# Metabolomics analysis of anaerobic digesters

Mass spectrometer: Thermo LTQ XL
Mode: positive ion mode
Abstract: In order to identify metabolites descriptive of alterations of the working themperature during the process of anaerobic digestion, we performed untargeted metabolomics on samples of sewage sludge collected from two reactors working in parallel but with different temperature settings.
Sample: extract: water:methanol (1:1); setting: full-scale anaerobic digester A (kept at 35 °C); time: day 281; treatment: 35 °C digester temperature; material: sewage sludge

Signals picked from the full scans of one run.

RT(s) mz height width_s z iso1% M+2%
1276 64.015 2.5e5 13 - - -
1276 81.988 3.2e4 65 - - -
1276 213.934 8.7e3 10 - - -
1276 204.995 8.6e3 27 - - -
1276 109.076 8.1e3 17 - - -
1278 146.093 2.1e4 5 - - -
1278 164.140 1.5e4 17 - - -
1278 164.080 1.5e4 22 - - -
1279 96.921 9.5e3 46 - - -
1279 163.968 8.7e3 36 - - -
1280 120.966 1.3e4 9 - - -
1281 64.015 2.6e5 14 - - -
1281 378.322 8.5e3 11 - - -
1282 88.075 5.6e4 22 - - -
1282 411.322 1.1e4 18 - - -
1282 611.355 9.6e3 21 - - -
1282 406.202 9.5e3 62 - - -
1284 286.120 2.0e4 14 - - -
1284 146.095 1.7e4 5 - - -
1284 286.107 1.6e4 17 - - -
1286 326.066 1.4e4 6 - - -
1288 166.106 1.8e5 202 - - -
1289 114.091 1.6e4 21 - - -
1289 281.189 1.0e4 7 - - -
1290 218.996 9.4e3 8 - - -
1291 164.101 1.5e4 22 - - -
1292 124.095 9.6e3 6 - - -
1293 164.115 2.5e4 9 - - -
1293 267.172 8.8e3 54 - - -
1294 325.072 1.9e4 7 - - -
1294 81.044 9.4e3 23 - - -
1294 199.180 8.9e3 12 - - -
1294 146.094 1.7e4 5 - - -
1294 286.106 1.1e4 4 - - -
1294 139.991 7.8e3 6 - - -
1295 164.122 9.6e3 5 - - -
1296 165.109 3.0e5 11 - - -
1296 140.001 1.5e5 59 - - -
1296 364.092 1.5e4 15 - - -
1296 138.938 9.4e3 51 - - -
1296 98.975 8.8e3 22 - - -
1297 286.120 1.8e4 14 - - -
1297 56.049 7.4e3 9 - - -
1298 247.210 9.1e3 5 - - -
1301 64.015 2.3e5 9 - - -
1302 378.321 1.0e4 24 - - -
1302 158.985 8.4e3 38 - - -
1303 105.042 1.1e4 26 - - -
1303 165.109 2.8e5 8 - - -
1303 286.107 1.7e4 11 - - -
1303 268.103 1.6e4 9 - - -
1304 74.096 1.1e5 90 - - -
1304 155.154 1.0e4 31 - - -
1307 164.106 6.5e4 6 - - -
1307 146.094 2.3e4 10 - - -
1307 164.125 8.5e3 10 - - -
1308 64.015 2.6e5 8 - - -
1308 165.109 2.5e5 4 1 7 -
1308 325.072 1.4e4 27 - - -
1308 146.099 1.3e4 28 - - -
1308 243.287 1.0e4 18 - - -
1311 503.376 9.9e3 14 - - -
1311 634.452 8.7e3 16 - - -
1311 195.122 8.7e3 36 - - -
1312 326.067 1.1e4 31 - - -
1312 459.351 9.3e3 15 - - -
1312 199.180 8.4e3 21 - - -
1312 482.404 7.4e3 21 - - -
1312 391.284 1.4e4 8 - - -
1312 288.117 1.2e4 26 - - -
1312 81.044 8.1e3 4 - - -
1313 112.895 2.5e4 63 - - -
1313 164.171 1.8e4 269 - - -
1313 281.189 8.0e3 19 - - -
1313 260.044 7.8e3 6 - - -
1314 194.117 9.9e3 49 - - -
1316 164.049 1.7e4 288 - - -
1317 263.178 7.7e3 14 - - -
1318 164.079 1.4e4 25 - - -
1318 212.087 1.2e4 11 - - -
1318 77.071 8.6e3 12 - - -
1319 224.128 1.1e4 37 - - -
1319 241.049 8.6e3 14 - - -
1320 286.120 1.7e4 21 - - -
1321 165.109 3.2e5 32 - - -
1321 146.095 9.6e3 7 - - -
1321 96.921 9.4e3 26 - - -
1321 64.015 2.2e5 21 - - -
1321 455.347 1.5e4 19 - - -
1322 164.130 9.4e3 10 - - -
1322 163.968 8.2e3 14 - - -
1323 81.044 1.2e4 5 - - -
1323 279.160 1.2e4 13 - - -
1323 56.049 9.6e3 14 - - -
1324 242.087 9.3e3 24 - - -
1324 164.124 9.3e3 12 - - -
1325 166.114 1.7e4 42 - - -
1325 247.209 7.8e3 44 - - -
1326 164.106 5.0e4 7 - - -
1326 164.140 1.5e4 30 - - -
1328 164.095 8.0e3 13 - - -
1329 326.067 1.2e4 26 - - -
1329 503.376 8.8e3 10 - - -
1330 523.303 1.3e4 9 - - -
1331 170.128 2.4e4 65 - - -
1331 286.107 1.4e4 25 - - -
1331 274.237 9.2e3 5 - - -
1331 286.123 8.4e3 10 - - -
1332 167.110 1.1e4 45 - - -
1332 391.225 8.0e3 10 - - -
1332 378.321 7.6e3 11 - - -
1332 547.403 7.5e3 14 - - -
1333 120.966 1.5e4 16 - - -
1333 288.118 1.1e4 13 - - -
1334 104.107 9.5e3 59 - - -
1335 164.116 3.7e4 31 - - -
1335 164.104 3.2e4 27 - - -
1335 112.896 2.3e4 14 - - -
1335 109.076 1.0e4 14 - - -
1337 286.107 1.8e4 16 - - -
1337 281.189 1.1e4 14 - - -
1337 194.117 8.4e3 13 - - -
1338 325.073 1.3e4 28 - - -
1338 104.992 7.5e3 35 - - -
1339 438.378 8.5e3 10 - - -
1340 178.125 2.0e4 41 - - -
1340 507.329 1.2e4 12 - - -
1340 164.125 1.3e4 5 - - -
1340 114.892 1.0e4 24 - - -
1340 399.999 8.0e3 17 - - -
1341 81.988 3.5e4 19 - - -
1341 114.091 1.7e4 47 - - -
1341 364.091 1.5e4 7 - - -
1341 150.094 1.3e4 24 - - -
1341 382.028 8.9e3 14 - - -
1342 164.103 3.8e4 8 - - -
1342 204.141 1.1e4 33 - - -
1342 77.071 1.1e4 42 - - -
1342 195.123 7.5e3 13 - - -
1344 83.060 1.1e4 33 - - -
1345 302.305 1.4e4 5 - - -
1345 60.057 1.1e4 9 - - -
1346 123.091 3.9e5 4 - - -
1346 164.128 8.9e3 21 - - -
1346 391.224 7.9e3 10 - - -
1347 256.964 7.8e3 18 - - -
1348 123.091 3.9e5 4 - - -
1348 286.121 1.7e4 31 - - -
1348 325.072 1.2e4 12 - - -
1348 95.024 7.9e3 21 - - -
1349 199.180 9.0e3 35 - - -
1349 81.044 8.9e3 42 - - -
1349 207.159 7.5e3 33 - - -
1350 165.109 2.6e5 6 - - -
1350 118.086 1.0e5 72 - - -
1351 268.097 2.0e4 14 - - -
1351 81.988 2.0e4 15 - - -
1352 64.015 2.0e5 9 - - -
1353 60.057 1.1e4 10 - - -
1354 112.895 2.3e4 38 - - -
1355 281.189 1.0e4 59 - - -
1355 166.116 8.8e3 11 - - -
1356 95.060 7.4e3 20 - - -
1357 286.107 1.3e4 11 - - -
1357 306.264 1.1e4 19 - - -
1357 104.107 9.4e3 100 - - -
1357 243.288 7.6e3 8 - - -
1358 176.139 5.7e4 80 - - -
1358 81.988 2.6e4 16 - - -
1358 114.893 1.2e4 15 - - -
1358 326.067 1.2e4 18 - - -
1359 164.116 3.8e4 7 - - -
1359 182.031 8.4e3 10 - - -
1359 268.103 1.0e4 21 - - -
1362 192.141 3.1e4 42 - - -
1364 164.107 6.0e4 3 - - -
1366 164.113 8.0e4 17 - - -
1366 286.120 1.6e4 19 - - -
1366 286.107 1.3e4 23 - - -
1366 164.140 1.2e4 12 - - -
1366 104.992 7.9e3 8 - - -
1368 123.091 3.8e5 4 - - -
1368 64.015 1.9e5 11 - - -
1368 60.044 3.7e5 9 - - -
1368 242.087 8.2e3 40 - - -
1369 165.116 1.5e4 24 - - -
1369 164.080 1.4e4 34 - - -
1371 449.216 8.2e3 23 - - -
1372 326.068 8.3e3 10 - - -
1372 382.029 8.0e3 23 - - -
1374 164.140 1.4e4 10 - - -
1374 524.306 8.5e3 6 - - -
1374 164.124 8.4e3 11 - - -
1375 165.109 2.6e5 10 - - -
1375 117.113 7.6e4 23 - - -
1375 95.060 7.9e3 39 - - -
1375 164.094 7.4e3 16 - - -
1376 166.107 1.5e5 12 - - -
1376 81.988 2.1e4 23 - - -
1376 120.966 1.3e4 16 - - -
